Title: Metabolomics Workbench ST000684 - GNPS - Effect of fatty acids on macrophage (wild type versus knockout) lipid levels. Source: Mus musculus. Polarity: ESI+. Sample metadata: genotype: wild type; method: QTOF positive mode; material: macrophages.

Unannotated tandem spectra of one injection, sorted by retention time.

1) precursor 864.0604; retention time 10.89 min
above 40% of base peak:
590.5596; 564.5429; 589.5536
10-40%:
563.5411; 846.7981; 578.5201; 577.5227
below 10%:
591.5649; 565.5475; 592.5659

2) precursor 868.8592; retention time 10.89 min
above 40% of base peak:
581.5399; 580.5372; 579.5343
below 10%:
866.0469; 253.2518

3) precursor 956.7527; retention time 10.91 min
above 40% of base peak:
655.5660; 607.5658; 871.7747; 939.8391
below 10%:
683.6019; 315.2673; 657.5831; 579.5367; 605.5474; 297.2577; 341.3038; 874.7839; 627.5326

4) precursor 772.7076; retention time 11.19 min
above 40% of base peak:
369.3509; 772.6975
below 10%:
367.3375

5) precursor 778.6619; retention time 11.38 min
above 40% of base peak:
743.6230; 778.6580
10-40%:
473.3302; 221.0474
below 10%:
761.6262; 725.6165; 761.7957; 715.4266; 693.4506; 461.2932; 193.0144; 237.0456; 116.1431; 387.2886; 605.5534; 731.5892; 593.5716; 637.5396; 713.5772; 389.3044; 489.3277; 491.3443

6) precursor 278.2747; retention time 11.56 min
above 40% of base peak:
149.0230
10-40%:
205.0858; 158.0120
below 10%:
98.9755; 121.0280; 218.0702

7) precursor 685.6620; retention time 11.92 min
above 40% of base peak:
685.6606
below 10%:
391.2851; 649.1160; 468.4126; 123.1159; 649.6166; 467.4124; 440.3919; 565.5387; 279.1572; 149.0231; 587.4957; 587.5320; 439.3764

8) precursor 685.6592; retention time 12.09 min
above 40% of base peak:
685.6597
below 10%:
649.1173; 391.2832; 123.1167; 587.5034; 468.4161; 649.6180; 440.3851; 683.4703; 149.0215; 279.1575; 295.1212; 467.4121

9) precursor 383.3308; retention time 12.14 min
above 40% of base peak:
301.1410; 383.3298

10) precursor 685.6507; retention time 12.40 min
above 40% of base peak:
685.6583
below 10%:
649.1214; 391.2833; 123.1170; 468.4146; 649.6120; 683.4598; 565.5322; 149.0237; 279.1592; 683.2667
